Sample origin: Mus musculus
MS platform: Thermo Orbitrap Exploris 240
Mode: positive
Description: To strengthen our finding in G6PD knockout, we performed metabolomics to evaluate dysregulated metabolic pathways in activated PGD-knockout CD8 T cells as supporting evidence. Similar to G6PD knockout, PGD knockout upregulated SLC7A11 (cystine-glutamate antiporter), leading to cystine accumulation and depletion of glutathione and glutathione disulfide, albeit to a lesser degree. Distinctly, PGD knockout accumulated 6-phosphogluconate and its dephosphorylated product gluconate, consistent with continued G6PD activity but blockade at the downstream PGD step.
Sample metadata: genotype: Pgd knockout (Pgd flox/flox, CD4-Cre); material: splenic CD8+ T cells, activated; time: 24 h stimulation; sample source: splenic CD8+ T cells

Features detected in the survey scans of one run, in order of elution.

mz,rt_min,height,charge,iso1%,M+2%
186.918,15.26,9.6e4,-,-,-
292.882,15.26,6.9e4,-,-,-
220.896,15.26,5.4e4,-,-,-
434.830,15.26,5.0e4,-,-,-
518.812,15.26,3.6e4,-,-,-
358.854,15.26,3.4e4,-,-,-
446.903,15.26,3.3e4,-,-,-
546.802,15.26,3.2e4,-,-,-
334.874,15.27,6.4e5,-,-,-
179.035,15.27,1.6e5,-,-,-
372.887,15.27,1.5e5,-,-,-
462.820,15.27,1.3e5,-,-,-
262.907,15.27,8.1e4,-,-,-
181.033,15.27,6.6e4,-,-,-
267.918,15.27,5.1e4,-,-,-
226.931,15.29,3.5e5,-,-,-
418.856,15.29,1.9e5,-,-,-
406.911,15.29,1.5e5,-,-,-
440.838,15.29,1.4e5,-,-,-
160.958,15.29,1.2e5,-,-,-
174.160,15.29,1.2e5,-,-,-
502.839,15.29,1.1e5,-,-,-
312.892,15.29,9.8e4,-,-,-
284.889,15.29,9.2e4,-,-,-
524.821,15.29,7.4e4,-,-,-
542.857,15.29,6.7e4,-,-,-
396.874,15.29,6.4e4,-,-,-
670.803,15.29,5.8e4,-,-,-
608.803,15.29,5.0e4,-,-,-
564.840,15.29,4.1e4,-,-,-
600.816,15.29,4.0e4,-,-,-
336.872,15.29,3.9e4,-,-,-
482.830,15.29,3.8e4,-,-,-
324.881,15.29,3.3e4,-,-,-
226.905,15.30,5.1e5,-,-,-
380.875,15.30,3.1e5,-,-,-
416.877,15.30,2.2e5,-,-,-
454.833,15.30,1.1e5,-,-,-
500.860,15.30,6.2e4,-,-,-
586.821,15.30,5.3e4,-,-,-
478.878,15.30,4.6e4,-,-,-
516.833,15.30,4.3e4,-,-,-
394.895,15.30,4.3e4,-,-,-
348.926,15.32,6.4e5,1,7,-
414.898,15.32,5.5e5,-,-,-
226.991,15.32,3.0e5,-,-,-
438.859,15.32,2.6e5,-,-,-
454.890,15.32,1.5e5,-,-,-
520.862,15.32,1.2e5,-,-,-
310.932,15.32,1.1e5,-,-,-
460.841,15.32,8.1e4,-,-,-
478.852,15.32,6.9e4,-,-,-
443.843,15.32,6.6e4,-,-,-
392.916,15.33,2.3e5,-,-,-
266.897,15.33,2.3e5,-,-,-
208.938,15.33,1.6e5,-,-,-
432.851,15.33,1.4e5,-,-,-
592.829,15.33,1.1e5,-,-,-
485.834,15.33,9.9e4,-,-,-
654.829,15.33,9.4e4,-,-,-
473.853,15.33,7.1e4,-,-,-
252.928,15.33,4.2e4,-,-,-
496.901,15.35,2.9e5,-,-,-
570.848,15.35,1.5e5,-,-,-
462.878,15.35,1.2e5,-,-,-
421.861,15.35,1.1e5,-,-,-
530.829,15.35,9.2e4,-,-,-
526.884,15.35,9.0e4,-,-,-
474.843,15.35,8.9e4,-,-,-
536.893,15.35,8.7e4,-,-,-
498.881,15.35,7.8e4,-,-,-
544.823,15.35,5.9e4,-,-,-
401.907,15.35,5.8e4,-,-,-
472.940,15.37,5.3e5,-,-,-
402.883,15.37,5.2e5,-,-,-
317.917,15.37,1.3e5,-,-,-
461.873,15.37,1.1e5,-,-,-
368.974,15.37,9.8e4,-,-,-
602.865,15.37,8.4e4,-,-,-
415.959,15.37,5.6e4,-,-,-
581.839,15.37,5.2e4,-,-,-
431.862,15.37,5.0e4,-,-,-
424.865,15.38,5.0e5,-,-,-
296.918,15.38,3.7e5,-,-,-
486.865,15.38,3.3e5,-,-,-
380.901,15.38,2.4e5,-,-,-
430.929,15.38,2.4e5,-,-,-
512.932,15.38,1.6e5,-,-,-
501.885,15.38,1.3e5,-,-,-
418.892,15.38,1.1e5,-,-,-
449.983,15.38,1.0e5,-,-,-
477.847,15.38,9.8e4,-,-,-
377.937,15.38,9.4e4,-,-,-
419.881,15.38,9.2e4,-,-,-
462.862,15.38,9.1e4,-,-,-
309.937,15.38,8.7e4,-,-,-
476.899,15.38,8.5e4,-,-,-
632.848,15.38,8.0e4,-,-,-
676.812,15.38,7.8e4,-,-,-
567.836,15.38,7.6e4,-,-,-
524.905,15.38,7.5e4,-,-,-
502.874,15.38,7.4e4,-,-,-
662.887,15.38,6.8e4,-,-,-
522.842,15.38,6.5e4,-,-,-
526.835,15.38,5.6e4,-,-,-
413.874,15.40,2.2e5,-,-,-
466.856,15.40,2.1e5,-,-,-
454.876,15.40,2.0e5,-,-,-
399.919,15.40,1.5e5,-,-,-
508.847,15.40,1.4e5,-,-,-
435.855,15.40,1.3e5,-,-,-
415.951,15.40,1.0e5,-,-,-
566.847,15.40,8.1e4,-,-,-
543.875,15.40,7.5e4,-,-,-
251.032,15.40,6.0e4,-,-,-
446.846,15.41,4.7e5,-,-,-
506.868,15.41,2.6e5,-,-,-
541.897,15.41,2.2e5,-,-,-
554.867,15.41,1.5e5,-,-,-
350.986,15.41,1.3e5,-,-,-
556.923,15.41,1.3e5,-,-,-
490.893,15.41,1.2e5,-,-,-
560.840,15.41,1.0e5,-,-,-
406.968,15.41,8.4e4,-,-,-
460.883,15.41,7.0e4,-,-,-
434.866,15.41,6.9e4,-,-,-
450.976,15.41,6.7e4,-,-,-
554.943,15.43,3.6e5,-,-,-
462.904,15.43,2.8e5,-,-,-
578.905,15.43,2.3e5,-,-,-
650.872,15.43,1.7e5,-,-,-
474.920,15.43,1.5e5,-,-,-
367.979,15.43,1.3e5,-,-,-
435.932,15.43,1.3e5,-,-,-
571.830,15.43,1.1e5,-,-,-
542.886,15.43,9.8e4,-,-,-
568.868,15.43,9.5e4,-,-,-
558.902,15.43,7.6e4,-,-,-
128.950,15.44,4.9e5,-,-,-
488.914,15.44,3.2e5,-,-,-
294.939,15.44,3.0e5,-,-,-
476.934,15.44,2.9e5,-,-,-
465.866,15.44,2.2e5,-,-,-
447.913,15.44,1.6e5,-,-,-
528.849,15.44,1.6e5,-,-,-
489.904,15.44,1.5e5,-,-,-
582.898,15.44,1.5e5,-,-,-
553.877,15.44,1.3e5,-,-,-
487.848,15.44,1.3e5,-,-,-
544.881,15.44,1.2e5,-,-,-
250.941,15.44,1.1e5,-,-,-
612.832,15.44,1.0e5,-,-,-
381.884,15.44,9.2e4,-,-,-
530.415,15.44,8.3e4,-,-,-
520.946,15.46,3.2e5,-,-,-
529.916,15.46,3.0e5,-,-,-
333.948,15.46,3.0e5,-,-,-
570.917,15.46,2.6e5,-,-,-
494.887,15.46,2.5e5,-,-,-
500.895,15.46,2.4e5,-,-,-
636.947,15.46,2.2e5,-,-,-
317.924,15.46,2.2e5,-,-,-
412.884,15.46,2.2e5,-,-,-
559.850,15.46,1.7e5,-,-,-
328.902,15.46,1.2e5,-,-,-
512.875,15.46,1.2e5,-,-,-
389.900,15.46,1.2e5,-,-,-
594.878,15.46,1.0e5,-,-,-
459.939,15.46,9.7e4,-,-,-
590.850,15.46,9.5e4,-,-,-
530.982,15.47,4.5e5,-,-,-
558.937,15.47,2.9e5,-,-,-
547.869,15.47,2.7e5,-,-,-
186.985,15.47,2.6e5,-,-,-
660.908,15.47,1.8e5,-,-,-
588.871,15.47,1.7e5,-,-,-
623.900,15.47,1.6e5,-,-,-
475.867,15.47,1.5e5,-,-,-
732.875,15.47,1.4e5,-,-,-
742.911,15.47,1.0e5,-,-,-
594.936,15.47,8.9e4,-,-,-
705.902,15.47,8.5e4,-,-,-
558.860,15.49,1.9e5,-,-,-
652.845,15.49,1.6e5,-,-,-
516.869,15.49,1.6e5,-,-,-
692.855,15.49,1.4e5,-,-,-
536.878,15.49,1.1e5,-,-,-
333.956,15.50,4.2e5,1,36,-
226.994,15.50,2.9e5,-,-,-
464.876,15.50,2.4e5,-,-,-
566.889,15.50,1.9e5,-,-,-
626.910,15.52,4.6e5,-,-,-
628.883,15.52,3.4e5,-,-,-
611.919,15.52,2.3e5,-,-,-
377.946,15.52,2.3e5,-,-,-
292.948,15.52,2.1e5,-,-,-
652.921,15.52,2.1e5,-,-,-
651.854,15.52,2.0e5,-,-,-
693.922,15.52,1.6e5,-,-,-
641.853,15.52,1.4e5,-,-,-
610.852,15.52,1.1e5,-,-,-
546.879,15.53,4.6e5,-,-,-
459.922,15.53,4.2e5,-,-,-
517.935,15.53,4.1e5,-,-,-
730.895,15.53,3.9e5,-,-,-
546.956,15.53,3.5e5,-,-,-
599.939,15.53,2.4e5,-,-,-
440.427,15.53,2.3e5,-,-,-
640.863,15.53,2.2e5,-,-,-
523.908,15.53,2.1e5,-,-,-
252.953,15.53,1.7e5,-,-,-
493.910,15.53,1.3e5,-,-,-
547.380,15.53,1.2e5,-,-,-
752.877,15.53,1.0e5,-,-,-
564.910,15.55,6.4e5,-,-,-
251.952,15.55,3.9e5,-,-,-
482.418,15.55,2.0e5,-,-,-
790.917,15.55,1.9e5,-,-,-
629.872,15.55,1.6e5,-,-,-
605.422,15.55,1.4e5,-,-,-
535.400,15.55,1.2e5,-,-,-
746.904,15.55,1.1e5,-,-,-
488.943,15.55,1.1e5,-,-,-
464.953,15.56,1.7e5,-,-,-
681.942,15.56,1.7e5,-,-,-
515.032,15.56,1.6e5,-,-,-
306.161,15.56,1.5e5,-,-,-
229.050,15.56,1.4e5,-,-,-
399.927,15.58,4.0e5,1,33,-
708.914,15.58,2.8e5,-,-,-
522.918,15.58,1.9e5,-,-,-
357.923,15.59,3.9e5,-,-,-
505.954,15.59,3.5e5,-,-,-
612.985,15.59,2.1e5,-,-,-
657.902,15.59,2.0e5,-,-,-
640.940,15.59,2.0e5,-,-,-
874.899,15.59,1.8e5,-,-,-
722.943,15.59,1.5e5,-,-,-
226.980,15.61,3.0e5,-,-,-
269.015,15.61,2.7e5,-,-,-
587.958,15.61,2.4e5,-,-,-
740.406,15.61,2.2e5,-,-,-
546.391,15.61,1.9e5,-,-,-
226.998,15.61,1.3e5,-,-,-
616.413,15.62,4.6e5,-,-,-
493.409,15.62,3.8e5,2,43,-
721.877,15.62,1.5e5,-,-,-
862.925,15.62,1.3e5,-,-,-
669.961,15.62,1.3e5,-,-,-
227.658,15.64,5.5e5,-,-,-
604.921,15.64,4.9e5,-,-,-
428.447,15.64,4.5e5,2,40,-
575.901,15.64,4.0e5,-,-,-
534.410,15.64,4.0e5,-,-,-
623.957,15.64,3.6e5,-,-,-
816.927,15.64,2.3e5,-,-,-
406.940,15.64,2.2e5,-,-,-
187.006,15.64,2.0e5,-,-,-
587.392,15.64,1.9e5,-,-,-
212.972,15.64,1.8e5,-,-,-
442.951,15.64,1.8e5,-,-,-
669.394,15.64,1.5e5,-,-,-
892.922,15.64,1.5e5,-,-,-
824.914,15.64,1.3e5,-,-,-
481.428,15.65,6.1e5,-,-,-
292.971,15.65,2.8e5,-,-,-
812.899,15.65,2.6e5,-,-,-
872.920,15.65,2.3e5,-,-,-
710.396,15.65,2.3e5,-,-,-
868.961,15.65,2.2e5,-,-,-
524.953,15.65,2.0e5,-,-,-
718.950,15.65,1.7e5,-,-,-
821.918,15.65,1.6e5,-,-,-
907.983,15.67,3.9e5,-,-,-
932.445,15.67,3.0e5,-,-,-
515.033,15.67,2.6e5,-,-,-
740.895,15.67,2.4e5,-,-,-
456.987,15.67,2.1e5,-,-,-
416.953,15.67,1.6e5,-,-,-
529.945,15.67,1.6e5,-,-,-
457.961,15.68,4.5e5,-,-,-
351.013,15.68,4.1e5,-,-,-
433.020,15.68,3.8e5,-,-,-
500.992,15.68,3.4e5,-,-,-
616.901,15.68,2.9e5,-,-,-
522.931,15.68,2.4e5,-,-,-
534.975,15.68,2.4e5,-,-,-
598.872,15.68,2.2e5,-,-,-
185.115,15.68,2.1e5,-,-,-
278.944,15.68,2.0e5,-,-,-
628.959,15.68,1.7e5,-,-,-
687.424,15.68,1.7e5,-,-,-
903.925,15.68,1.6e5,-,-,-
686.923,15.70,4.7e5,-,-,-
129.957,15.70,4.7e5,-,-,-
788.938,15.70,4.5e5,-,-,-
538.959,15.70,4.2e5,-,-,-
592.954,15.70,4.1e5,-,-,-
575.412,15.70,3.9e5,-,-,-
292.949,15.70,2.9e5,-,-,-
292.968,15.70,2.6e5,-,-,-
833.402,15.70,2.6e5,-,-,-
952.943,15.70,2.5e5,-,-,-
955.905,15.70,2.1e5,-,-,-
413.267,15.70,1.7e5,-,-,-
394.958,15.70,1.6e5,-,-,-
803.879,15.70,1.6e5,-,-,-
714.916,15.70,1.6e5,-,-,-
517.964,15.70,1.5e5,-,-,-
809.441,15.71,5.8e5,-,-,-
867.985,15.71,5.7e5,-,-,-
227.661,15.71,5.1e5,-,-,-
376.967,15.71,5.1e5,-,-,-
432.985,15.71,4.7e5,-,-,-
709.896,15.71,4.5e5,-,-,-
891.444,15.71,4.2e5,2,87,-
657.415,15.71,4.0e5,-,-,-
447.941,15.71,3.8e5,-,-,-
950.964,15.71,3.5e5,-,-,-
435.961,15.71,3.3e5,-,-,-
470.437,15.71,2.7e5,-,-,-
885.883,15.71,2.3e5,-,-,-
360.947,15.71,2.2e5,-,-,-
505.983,15.71,2.1e5,-,-,-
844.882,15.71,2.1e5,-,-,-
639.873,15.71,2.0e5,-,-,-
351.020,15.71,1.9e5,-,-,-
920.966,15.71,1.9e5,-,-,-
710.963,15.71,1.8e5,-,-,-
387.445,15.71,1.8e5,-,-,-
579.931,15.71,1.7e5,-,-,-
729.921,15.71,1.6e5,-,-,-
518.017,15.71,1.5e5,-,-,-
498.958,15.73,6.1e5,-,-,-
269.013,15.73,5.3e5,-,-,-
821.421,15.73,4.6e5,-,-,-
791.899,15.73,4.6e5,2,55,-
418.989,15.73,4.5e5,-,-,-
698.416,15.73,4.1e5,-,-,-
669.883,15.73,3.2e5,-,-,-
686.939,15.73,2.4e5,-,-,-
268.977,15.73,2.2e5,-,-,-
984.927,15.73,1.9e5,-,-,-
680.875,15.73,1.8e5,-,-,-
556.010,15.73,1.7e5,-,-,-
270.977,15.73,1.5e5,-,-,-
528.492,15.73,1.5e5,-,-,-
609.940,15.73,1.3e5,-,-,-
742.968,15.74,5.5e5,-,-,-
433.024,15.74,4.6e5,-,-,-
481.930,15.74,4.3e5,-,-,-
445.487,15.74,4.1e5,-,-,-
187.004,15.74,3.9e5,-,-,-
943.925,15.74,3.7e5,2,63,-
336.986,15.74,3.2e5,-,-,-
903.424,15.74,3.2e5,-,-,-
756.961,15.74,3.2e5,-,-,-
961.466,15.74,2.7e5,-,-,-
608.951,15.74,2.5e5,-,-,-
908.484,15.74,2.5e5,-,-,-
787.961,15.74,2.4e5,-,-,-
575.977,15.74,2.2e5,-,-,-
915.405,15.74,2.1e5,-,-,-
403.984,15.74,2.0e5,-,-,-
989.987,15.74,1.9e5,-,-,-
898.930,15.74,1.9e5,-,-,-
606.957,15.74,1.8e5,-,-,-
894.902,15.74,1.6e5,-,-,-
473.965,15.74,1.4e5,-,-,-
597.043,15.74,1.4e5,-,-,-
772.998,15.76,6.6e5,2,57,-
810.920,15.76,6.6e5,-,-,-
931.945,15.76,5.1e5,-,-,-
850.442,15.76,4.8e5,-,-,-
510.950,15.76,4.7e5,-,-,-
739.906,15.76,4.0e5,-,-,-
873.902,15.76,3.9e5,-,-,-
867.483,15.76,3.8e5,-,-,-
228.992,15.76,3.4e5,-,-,-
862.423,15.76,3.3e5,-,-,-
855.001,15.76,3.0e5,2,61,-
563.921,15.76,2.4e5,-,-,-
568.938,15.76,2.4e5,-,-,-
684.926,15.76,2.3e5,-,-,-
598.992,15.76,2.1e5,-,-,-
456.925,15.76,2.0e5,-,-,-
874.404,15.76,2.0e5,-,-,-
186.981,15.76,1.9e5,-,-,-
761.519,15.76,1.6e5,-,-,-
226.997,15.76,1.3e5,-,-,-
621.006,15.76,1.2e5,-,-,-
691.496,15.77,6.2e5,2,49,-
768.439,15.77,6.1e5,2,49,-
919.964,15.77,5.6e5,-,-,-
739.418,15.77,5.3e5,-,-,-
551.952,15.77,4.9e5,-,-,-
720.016,15.77,4.3e5,2,44,-
492.943,15.77,4.0e5,-,-,-
172.980,15.77,3.4e5,-,-,-
870.941,15.77,3.4e5,-,-,-
